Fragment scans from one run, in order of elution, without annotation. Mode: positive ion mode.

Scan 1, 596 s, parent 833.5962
389.2541 | 100%; 447.2948 | 98%; 505.3385 | 97%; 117.0907 | 93%; 621.4234 | 76%; 563.3821 | 75%; 737.5073 | 68%; 679.4682 | 64%; 175.1325 | 53%; 115.0749 | 49%; 795.5539 | 49%; 157.1230 | 44%; 186.1233 | 43%; 331.2120 | 37%; 157.1023 | 35%; 448.2982 | 33%; 233.1761 | 33%; 313.2003 | 27%; 738.5159 | 27%; 506.3436 | 27%; 564.3849 | 25%; 680.4651 | 24%; 390.2588 | 24%; 99.0803 | 23%; 561.3610 | 23%; 622.4282 | 23%; 503.3189 | 19%; 371.2417 | 19%

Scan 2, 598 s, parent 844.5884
844.5876 | 100%; 841.9197 | 1%; 842.2590 | 1%; 842.5887 | 1%; 841.5878 | 1%

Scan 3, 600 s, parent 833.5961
447.2946 | 100%; 389.2533 | 96%; 117.0905 | 88%; 563.3803 | 81%; 621.4228 | 72%; 505.3383 | 71%; 679.4644 | 70%; 175.1327 | 65%; 737.5088 | 50%; 233.1751 | 42%; 795.5493 | 41%; 157.1033 | 38%; 186.1237 | 36%; 157.1219 | 33%; 115.0753 | 33%; 830.0674 | 32%; 331.2105 | 32%; 313.1998 | 29%; 448.3001 | 28%; 506.3402 | 26%; 830.5633 | 26%; 738.5115 | 23%; 622.4247 | 23%; 680.4708 | 23%; 99.0806 | 20%; 387.2358 | 19%; 796.5569 | 19%; 564.3842 | 19%

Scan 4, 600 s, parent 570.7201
570.7219 | 100%; 282.2787 | 2%; 175.0700 | 2%; 247.0495 | 2%; 203.0966 | 2%; 174.0738 | 1%; 307.1074 | 1%; 232.1169 | 1%; 155.0797 | 1%; 563.3770 | 1%; 115.9621 | 1%; 249.0643 | 1%; 189.0062 | 1%; 264.2700 | 1%; 365.1407 | 1%; 191.0188 | 1%; 505.3342 | 1%; 337.1088 | 1%; 536.5270 | 1%; 87.0434 | 1%; 347.1333 | 1%; 569.0401 | 1%; 389.2523 | 1%; 233.0816 | 1%; 233.1095 | 1%

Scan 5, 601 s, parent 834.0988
447.2967 | 100%; 117.0911 | 92%; 389.2533 | 92%; 505.3387 | 89%; 621.4230 | 87%; 679.4670 | 84%; 175.1335 | 78%; 563.3782 | 70%; 737.5093 | 63%; 186.1242 | 52%; 795.5497 | 50%; 830.5699 | 35%; 157.1218 | 34%; 157.1036 | 34%; 115.0749 | 34%; 233.1746 | 33%; 313.1998 | 32%; 331.2112 | 32%; 564.3847 | 31%; 622.4277 | 30%; 680.4682 | 28%; 448.2980 | 25%; 738.5144 | 22%; 831.0686 | 22%; 506.3421 | 21%; 99.0804 | 21%; 619.4052 | 20%; 371.2429 | 19%

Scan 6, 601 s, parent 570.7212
570.7198 | 100%; 174.0734 | 3%; 282.2789 | 3%; 389.2484 | 2%; 337.1070 | 2%; 554.5202 | 2%; 249.0634 | 2%; 539.2698 | 1%; 204.0938 | 1%; 115.9639 | 1%; 365.1468 | 1%; 262.1375 | 1%; 447.2951 | 1%; 541.2786 | 1%; 117.9591 | 1%; 233.1113 | 1%; 189.0053 | 1%; 305.0868 | 1%; 308.1088 | 1%; 247.0489 | 1%; 117.0907 | 1%; 307.1125 | 1%; 155.0791 | 1%; 481.2341 | 1%; 483.2268 | 1%; 250.0574 | 1%; 283.2860 | 1%; 505.3390 | 1%

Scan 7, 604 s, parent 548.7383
262.2497 | 100%; 337.1059 | 73%; 546.4982 | 70%; 115.0762 | 68%; 261.1473 | 63%; 117.0902 | 61%; 494.0052 | 47%

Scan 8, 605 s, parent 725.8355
725.8364 | 100%; 262.2537 | 64%; 263.2567 | 15%; 546.5285 | 11%; 708.5811 | 9%; 709.5829 | 5%; 117.0911 | 5%; 250.2530 | 5%; 547.5338 | 5%; 723.5773 | 4%; 529.5196 | 4%; 337.1130 | 4%; 280.2655 | 3%; 528.5197 | 3%; 496.3351 | 3%; 563.3732 | 2%; 409.2737 | 2%

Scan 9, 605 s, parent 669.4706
669.4688 | 100%; 365.1384 | 4%; 337.1060 | 2%; 666.7068 | 2%; 389.2522 | 1%; 108.0855 | 1%; 117.9607 | 1%; 667.4591 | 1%

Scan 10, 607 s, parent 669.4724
669.4698 | 100%; 365.1374 | 2%; 284.8134 | 2%; 325.1979 | 2%; 337.1122 | 2%; 411.3634 | 1%; 175.1329 | 1%; 666.2066 | 1%

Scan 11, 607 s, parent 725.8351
725.8351 | 100%; 262.2539 | 15%; 723.5848 | 5%; 117.0896 | 5%; 337.1047 | 4%; 546.5269 | 3%; 496.3332 | 3%; 117.9588 | 3%; 389.2491 | 2%; 175.1329 | 2%; 249.0618 | 2%; 155.0791 | 2%; 563.3769 | 2%; 166.1268 | 2%; 233.1748 | 2%

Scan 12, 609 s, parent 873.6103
873.6083 | 100%; 447.2912 | 1%; 505.3402 | 1%; 853.5857 | 1%; 175.1332 | 1%; 337.1090 | 1%; 872.1017 | 1%; 621.4258 | 1%

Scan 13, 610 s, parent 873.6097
873.6083 | 100%; 447.2931 | 1%; 679.4676 | 1%

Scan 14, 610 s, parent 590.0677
590.0680 | 100%; 365.1413 | 2%; 203.0921 | 2%; 174.0709 | 1%; 175.0669 | 1%; 305.1743 | 1%; 328.1824 | 1%; 389.2561 | 1%; 337.1085 | 1%; 563.3761 | 1%; 247.0504 | 1%; 191.0245 | 1%; 539.2745 | 1%; 505.3395 | 1%; 251.0635 | 1%

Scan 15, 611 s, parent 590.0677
590.0677 | 100%; 174.0732 | 2%; 203.0916 | 1%; 305.1731 | 1%; 204.0927 | 1%; 249.0621 | 1%; 563.3827 | 1%; 155.0785 | 1%; 115.9638 | 1%; 191.0217 | 1%; 247.0484 | 1%; 305.0872 | 1%; 588.5559 | 1%; 447.2869 | 1%; 337.1082 | 1%; 157.1256 | 1%; 175.0721 | 1%; 366.1484 | 1%; 232.1158 | 1%; 365.1397 | 1%; 505.3423 | 1%; 389.2541 | 1%; 289.0912 | 1%; 438.2937 | 1%; 251.0608 | 1%; 80.9506 | 1%; 261.1326 | 1%; 380.7505 | 1%

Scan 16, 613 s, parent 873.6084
873.6078 | 100%; 117.0902 | 1%; 621.4239 | 1%

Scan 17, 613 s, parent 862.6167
117.0910 | 100%; 447.2955 | 94%; 175.1323 | 92%; 621.4231 | 88%; 389.2529 | 86%; 505.3362 | 86%; 679.4664 | 85%; 563.3815 | 82%; 737.5079 | 70%; 795.5521 | 61%; 186.1237 | 49%; 859.0851 | 48%; 233.1748 | 45%; 859.5889 | 45%; 157.1034 | 42%; 853.5923 | 38%; 157.1203 | 37%; 115.0748 | 34%; 99.0804 | 33%; 680.4695 | 31%; 506.3422 | 31%; 738.5080 | 31%; 622.4259 | 28%; 448.2979 | 27%; 331.2099 | 25%; 313.2000 | 25%; 564.3840 | 25%; 796.5558 | 22%

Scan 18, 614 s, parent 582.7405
447.2958 | 100%; 389.2541 | 87%; 438.2902 | 67%; 380.2463 | 64%; 409.2668 | 50%; 117.0909 | 49%; 505.3391 | 48%; 351.2256 | 42%; 467.3150 | 42%; 313.1986 | 37%; 496.3329 | 35%; 175.1335 | 33%; 563.3853 | 32%; 380.7496 | 31%; 438.7922 | 30%; 525.3531 | 30%; 331.2091 | 27%; 371.2407 | 26%; 429.2856 | 25%; 496.8322 | 25%; 445.2810 | 23%; 554.3736 | 23%; 409.7707 | 22%; 342.2184 | 20%; 448.2979 | 20%; 558.0168 | 20%; 525.8498 | 19%; 342.7214 | 17%

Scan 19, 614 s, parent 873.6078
873.6080 | 100%; 872.6003 | 4%; 873.1026 | 3%; 873.4769 | 1%; 873.9464 | 1%

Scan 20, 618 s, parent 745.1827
745.1812 | 100%; 409.2680 | 2%; 743.5506 | 2%; 117.0901 | 2%; 505.3414 | 2%; 215.8903 | 2%; 369.3510 | 2%; 467.3008 | 2%; 190.9021 | 2%; 447.2950 | 2%; 737.5148 | 2%; 743.4954 | 1%; 281.0489 | 1%; 331.8628 | 1%; 295.8443 | 1%; 164.9191 | 1%; 337.1071 | 1%; 380.2438 | 1%

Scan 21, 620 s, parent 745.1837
745.1820 | 100%; 337.1029 | 2%; 467.3088 | 2%; 496.3340 | 2%; 186.1223 | 2%; 247.8318 | 2%; 554.3866 | 2%; 117.9589 | 1%; 233.8985 | 1%; 119.9551 | 1%; 307.1063 | 1%; 235.8969 | 1%

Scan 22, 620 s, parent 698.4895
698.4893 | 100%; 337.1091 | 4%; 115.9640 | 2%; 696.8015 | 2%

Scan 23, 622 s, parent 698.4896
698.4924 | 100%; 363.1784 | 5%; 193.1579 | 3%; 337.1074 | 3%

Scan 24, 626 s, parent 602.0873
447.2940 | 100%; 409.2700 | 88%; 438.2899 | 87%; 389.2514 | 86%; 467.3128 | 69%; 505.3365 | 59%; 380.2480 | 57%; 117.0909 | 57%; 175.1327 | 54%; 496.3329 | 51%; 380.7468 | 51%; 438.7900 | 48%; 371.2428 | 44%; 351.2250 | 34%; 448.2930 | 34%; 174.0725 | 33%; 390.2543 | 33%; 331.2103 | 31%; 313.2022 | 31%; 342.2181 | 28%; 365.1357 | 27%; 467.8119 | 26%; 496.8296 | 26%; 563.3811 | 25%; 409.7695 | 24%; 429.2833 | 24%; 115.0746 | 22%; 186.1257 | 22%

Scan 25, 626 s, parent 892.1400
447.2946 | 100%; 389.2524 | 94%; 737.5050 | 93%; 563.3795 | 91%; 621.4206 | 90%; 117.0911 | 89%; 175.1324 | 87%; 679.4623 | 81%; 795.5503 | 69%; 505.3366 | 68%; 186.1238 | 58%; 157.1032 | 46%; 157.1212 | 43%; 233.1739 | 42%; 355.0727 | 41%; 853.5880 | 39%; 680.4670 | 35%; 115.0749 | 34%; 561.3617 | 33%; 796.5474 | 32%; 313.2002 | 31%; 738.5107 | 28%; 622.4263 | 27%; 99.0804 | 27%; 331.2119 | 27%; 206.1387 | 26%; 506.3398 | 25%; 448.2987 | 25%

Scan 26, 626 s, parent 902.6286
902.6282 | 100%; 69.0443 | 1%; 621.4260 | 1%; 900.3008 | 1%; 900.6279 | 1%; 679.4659 | 1%; 737.5037 | 1%; 389.2557 | 1%; 186.1255 | 1%; 505.3357 | 1%

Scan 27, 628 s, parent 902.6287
902.6284 | 100%; 563.3770 | 1%; 737.5086 | 1%; 447.2860 | 1%; 899.6306 | 1%; 795.5391 | 1%; 900.2900 | 1%; 621.4237 | 1%; 505.3356 | 1%; 175.1320 | 1%

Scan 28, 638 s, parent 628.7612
628.7610 | 100%; 317.1733 | 7%; 174.0718 | 2%; 233.1110 | 2%; 223.0638 | 2%; 621.4201 | 2%; 299.0602 | 2%; 389.2578 | 1%; 204.0904 | 1%; 356.0761 | 1%; 355.0720 | 1%; 203.0927 | 1%; 232.1118 | 1%; 625.0369 | 1%; 563.3768 | 1%; 626.5099 | 1%; 305.0918 | 1%; 115.9617 | 1%; 249.0626 | 1%; 285.0115 | 1%; 447.2899 | 1%; 117.0928 | 1%; 117.9578 | 1%; 191.0187 | 1%; 207.0302 | 1%; 541.2659 | 1%; 347.1368 | 1%; 345.2014 | 1%

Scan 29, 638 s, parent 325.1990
215.8894 | 100%; 233.9004 | 85%; 243.8853 | 60%; 220.8678 | 48%; 230.8665 | 45%; 238.8782 | 34%; 261.8947 | 32%; 115.9632 | 32%; 217.8838 | 28%; 210.8849 | 24%; 202.8635 | 24%; 222.8633 | 24%; 192.8753 | 22%; 245.8820 | 21%; 116.9711 | 21%; 126.9657 | 21%; 235.8957 | 20%; 325.1980 | 17%; 216.8922 | 16%; 204.8608 | 15%; 228.8931 | 14%; 234.9010 | 13%; 212.8790 | 12%; 241.8903 | 10%; 240.8762 | 9%; 263.8892 | 8%; 262.9018 | 8%; 256.8886 | 8%

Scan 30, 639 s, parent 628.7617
628.7619 | 100%; 174.0707 | 2%; 621.4228 | 2%; 203.0939 | 2%; 563.3771 | 1%; 317.1732 | 1%; 232.1126 | 1%; 496.8300 | 1%; 365.1449 | 1%; 447.2947 | 1%; 249.0648 | 1%; 175.1327 | 1%; 625.3288 | 1%; 389.2486 | 1%; 204.0920 | 1%; 425.1891 | 1%; 505.3374 | 1%; 423.1926 | 1%; 247.0478 | 1%; 539.2756 | 1%; 117.0889 | 1%; 251.0598 | 1%; 355.0647 | 1%; 307.1064 | 1%; 155.0772 | 1%; 467.3106 | 1%; 261.1350 | 1%; 496.3366 | 1%

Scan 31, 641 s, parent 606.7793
117.0900 | 100%; 175.1316 | 97%; 99.0810 | 86%; 157.1226 | 82%; 87.0440 | 75%; 115.0742 | 69%; 233.1746 | 38%; 117.9568 | 37%; 108.0854 | 34%; 115.9649 | 30%

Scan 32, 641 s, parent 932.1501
932.1498 | 100%; 930.6339 | 3%; 447.2931 | 2%; 737.5059 | 1%; 621.4276 | 1%; 563.3766 | 1%; 679.4682 | 1%; 157.1033 | 1%; 680.4669 | 1%; 853.5950 | 1%; 389.2495 | 1%; 738.5088 | 1%; 929.4524 | 1%; 505.3329 | 1%; 795.5265 | 1%

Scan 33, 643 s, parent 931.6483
931.6484 | 100%; 679.4579 | 2%; 186.1245 | 1%; 389.2447 | 1%; 621.4138 | 1%; 737.5017 | 1%; 447.2961 | 1%; 244.1653 | 1%; 117.0912 | 1%; 99.0799 | 1%; 215.1436 | 1%; 175.1323 | 1%; 622.4337 | 1%; 795.5460 | 1%; 505.3282 | 1%; 854.5885 | 1%

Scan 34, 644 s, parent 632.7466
629.4308 | 100%; 629.7645 | 72%; 629.0947 | 53%; 630.0966 | 19%; 630.4310 | 8%; 628.7611 | 5%; 247.0484 | 5%; 174.0702 | 4%; 621.4240 | 4%; 307.1036 | 3%; 563.3818 | 3%

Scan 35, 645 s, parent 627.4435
624.0369 | 100%; 625.0418 | 19%; 174.0718 | 16%; 203.0923 | 14%; 447.2926 | 10%; 155.0779 | 10%; 389.2491 | 10%; 249.0640 | 9%; 232.1122 | 9%; 261.1344 | 9%; 542.0148 | 7%; 505.3460 | 7%; 117.0899 | 7%; 563.3812 | 6%; 99.0805 | 6%; 621.4240 | 6%; 539.2769 | 6%; 204.0903 | 6%; 307.1061 | 5%; 481.2372 | 5%; 467.3091 | 5%; 625.3219 | 5%; 371.2442 | 5%; 525.3585 | 5%; 438.2922 | 5%; 290.1538 | 5%; 355.0662 | 5%; 409.2665 | 4%

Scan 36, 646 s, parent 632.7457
629.4298 | 100%; 629.7650 | 58%; 629.0949 | 42%; 630.0994 | 13%; 630.4312 | 9%; 628.7635 | 5%; 621.4197 | 5%; 365.1472 | 5%; 505.3360 | 4%; 447.2946 | 4%; 563.3801 | 3%; 247.0461 | 3%; 174.0715 | 3%

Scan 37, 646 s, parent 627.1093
624.0356 | 100%; 174.0720 | 18%; 625.0381 | 16%; 203.0922 | 12%; 232.1125 | 12%; 155.0776 | 9%; 542.0168 | 9%; 447.2923 | 7%; 623.0363 | 7%; 389.2564 | 7%; 438.2906 | 7%; 249.0636 | 6%; 505.3382 | 6%; 233.1105 | 5%; 380.2424 | 5%; 175.1316 | 5%; 117.0931 | 5%; 438.7907 | 5%; 409.2674 | 4%; 305.0951 | 4%; 622.0339 | 4%; 175.0686 | 4%; 331.2134 | 4%; 563.3755 | 4%; 479.9976 | 4%; 467.3122 | 4%; 560.0267 | 3%; 539.2807 | 3%

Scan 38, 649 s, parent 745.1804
745.1810 | 100%; 117.0893 | 9%; 115.0764 | 6%; 175.1345 | 5%; 115.9623 | 5%; 337.1049 | 5%; 173.1546 | 4%; 115.1103 | 4%; 117.9585 | 3%; 157.1236 | 3%; 190.8999 | 3%; 487.3291 | 3%; 503.3108 | 3%; 563.3796 | 3%; 741.5107 | 3%; 291.2116 | 3%; 621.4268 | 3%; 87.0447 | 2%; 389.2453 | 2%; 554.3681 | 2%

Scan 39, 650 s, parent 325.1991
215.8888 | 100%; 233.8994 | 81%; 243.8855 | 78%; 230.8672 | 61%; 115.9632 | 53%; 220.8681 | 37%; 261.8953 | 35%; 217.8840 | 32%; 126.9677 | 30%; 210.8837 | 29%; 238.8792 | 28%; 116.9710 | 27%; 202.8657 | 25%; 228.8936 | 24%; 245.8794 | 21%; 192.8728 | 20%; 222.8624 | 17%; 232.8622 | 17%; 251.9111 | 16%; 244.8838 | 15%; 325.1985 | 14%; 235.8977 | 14%; 204.8542 | 11%; 240.8686 | 11%; 216.8890 | 10%; 148.9581 | 9%; 133.9752 | 9%; 234.8988 | 8%

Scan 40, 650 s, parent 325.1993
215.8889 | 100%; 233.9004 | 72%; 243.8838 | 58%; 230.8654 | 39%; 261.8943 | 37%; 220.8679 | 31%; 115.9643 | 28%; 238.8799 | 27%; 116.9716 | 26%; 217.8851 | 24%; 192.8721 | 24%; 210.8828 | 22%; 245.8782 | 19%; 228.8934 | 19%; 251.9106 | 17%; 263.8885 | 17%; 235.8945 | 16%; 202.8693 | 16%; 240.8727 | 15%; 126.9666 | 14%; 216.8867 | 14%; 221.8705 | 13%; 222.8649 | 12%; 234.9028 | 10%; 98.9608 | 8%; 232.8603 | 8%; 174.8616 | 8%; 231.8665 | 7%

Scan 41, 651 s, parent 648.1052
648.1080 | 100%; 337.1039 | 96%; 338.1101 | 19%; 115.9638 | 4%; 261.1333 | 4%; 232.1155 | 4%; 213.9332 | 3%; 175.0702 | 3%; 305.0879 | 3%; 249.0580 | 3%; 247.0475 | 3%

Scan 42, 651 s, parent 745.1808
745.1831 | 100%; 117.0903 | 10%; 115.1110 | 5%; 737.4980 | 5%; 563.3784 | 5%; 108.0837 | 5%; 175.1332 | 5%; 115.9663 | 4%; 505.3418 | 4%; 157.1196 | 3%; 186.1299 | 3%; 467.8096 | 3%

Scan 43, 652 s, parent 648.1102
648.1092 | 100%; 337.1050 | 58%; 338.1102 | 8%; 117.9593 | 4%; 115.9625 | 4%; 447.2942 | 2%; 389.2578 | 2%; 249.0640 | 2%

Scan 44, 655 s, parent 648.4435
648.4429 | 100%; 337.1058 | 22%; 338.1093 | 3%; 447.2938 | 2%; 409.2678 | 2%; 621.4241 | 2%; 389.2566 | 1%; 438.2880 | 1%; 249.0557 | 1%; 563.3798 | 1%; 525.3538 | 1%; 505.3401 | 1%; 175.0702 | 1%; 115.0761 | 1%; 204.0900 | 1%; 380.2469 | 1%; 117.0904 | 1%; 251.0571 | 1%; 448.2958 | 1%; 351.2222 | 1%; 203.0901 | 1%; 115.9631 | 1%; 483.2342 | 1%

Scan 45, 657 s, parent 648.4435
648.4427 | 100%; 337.1047 | 14%; 338.1084 | 2%; 505.3333 | 2%; 467.3076 | 1%; 232.1168 | 1%; 389.2510 | 1%; 174.0702 | 1%; 621.4259 | 1%; 447.2906 | 1%; 563.3790 | 1%; 175.1312 | 1%; 307.1057 | 1%; 117.0921 | 1%; 115.9633 | 1%; 409.2638 | 1%; 175.0691 | 1%; 438.7950 | 1%; 209.0327 | 1%; 117.9589 | 1%; 249.0615 | 1%; 496.3309 | 1%; 365.1494 | 1%; 115.0739 | 1%; 481.2285 | 1%; 423.1871 | 1%; 204.0897 | 1%

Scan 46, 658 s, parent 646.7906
337.1051 | 100%; 621.4229 | 30%; 203.0935 | 30%; 447.2970 | 26%; 505.3375 | 26%; 174.0715 | 24%; 389.2516 | 21%; 563.3834 | 16%; 409.2647 | 15%; 233.1104 | 14%; 155.0774 | 14%; 117.0904 | 14%; 261.1375 | 13%; 467.3113 | 13%; 313.1959 | 13%; 232.1139 | 13%; 338.1071 | 12%; 496.3382 | 12%; 380.2466 | 12%; 249.0605 | 12%; 204.0892 | 11%; 115.9622 | 10%; 438.7893 | 10%; 331.2106 | 9%; 438.2981 | 9%; 467.8163 | 9%; 351.2239 | 8%; 622.4301 | 8%

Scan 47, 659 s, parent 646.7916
337.1049 | 100%; 232.1146 | 37%; 203.0935 | 30%; 174.0717 | 30%; 389.2542 | 22%; 447.2958 | 20%; 409.2672 | 20%; 438.2898 | 18%; 621.4210 | 17%; 117.0888 | 15%; 539.2721 | 15%; 175.1323 | 15%; 249.0610 | 14%; 338.1065 | 13%; 467.3128 | 13%; 563.3807 | 12%; 505.3396 | 12%; 438.7925 | 12%; 155.0773 | 11%; 313.2002 | 11%; 525.3557 | 11%; 233.1112 | 11%; 365.1534 | 11%; 204.0938 | 11%; 115.0752 | 10%; 351.2268 | 9%; 525.8546 | 9%; 380.2430 | 9%

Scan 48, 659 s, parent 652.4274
649.1126 | 100%; 337.1046 | 89%; 648.7767 | 57%; 649.4469 | 52%; 338.1081 | 16%; 649.7812 | 12%; 648.4481 | 11%; 249.0645 | 10%; 563.3771 | 9%; 621.4200 | 8%; 174.0725 | 7%; 447.2956 | 6%; 365.1501 | 6%; 505.3377 | 6%; 247.0466 | 5%; 203.0920 | 5%; 191.0207 | 4%; 307.1062 | 4%; 115.9634 | 4%; 539.2756 | 4%; 564.3812 | 4%; 309.1017 | 4%; 597.3204 | 3%; 650.1152 | 3%; 481.2314 | 3%; 189.0045 | 3%; 367.1413 | 3%; 423.1918 | 3%

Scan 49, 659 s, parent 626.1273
623.0342 | 100%; 624.0356 | 25%; 541.0090 | 10%; 622.0308 | 8%; 559.0218 | 4%; 540.0086 | 3%; 478.9904 | 3%; 117.0892 | 3%

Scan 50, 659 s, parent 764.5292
764.5273 | 100%; 115.9647 | 3%; 389.2569 | 2%; 503.3237 | 2%; 447.2982 | 2%; 438.2897 | 2%; 496.8312 | 2%; 467.3119 | 2%; 117.9599 | 2%; 583.8973 | 2%; 409.2673 | 2%; 505.3367 | 2%; 679.4574 | 1%; 648.1081 | 1%; 448.2992 | 1%; 737.4887 | 1%; 648.4433 | 1%; 554.8798 | 1%; 186.1243 | 1%

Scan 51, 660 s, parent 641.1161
467.3092 | 100%; 438.2896 | 96%; 409.2662 | 94%; 380.2462 | 64%; 389.2526 | 63%; 496.3310 | 63%; 447.2932 | 63%; 351.2245 | 58%; 438.7899 | 58%; 117.0907 | 53%; 371.2433 | 49%; 505.3384 | 48%; 175.1318 | 39%; 313.2007 | 37%; 467.8109 | 36%; 554.3750 | 34%; 525.3542 | 33%; 380.7486 | 31%; 409.7693 | 30%; 331.2094 | 29%; 563.3745 | 28%; 429.2832 | 27%; 621.4211 | 26%; 525.8563 | 25%; 496.8341 | 23%; 448.2943 | 22%; 174.0728 | 21%; 603.4130 | 20%

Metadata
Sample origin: Homo sapiens
Acquired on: maXis
Run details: material: rectal swab; method: C18 RP-UHPLC, positive, Bruker maXis Impact; clinical group: pregnant; treatment: before probiotic supplement
Data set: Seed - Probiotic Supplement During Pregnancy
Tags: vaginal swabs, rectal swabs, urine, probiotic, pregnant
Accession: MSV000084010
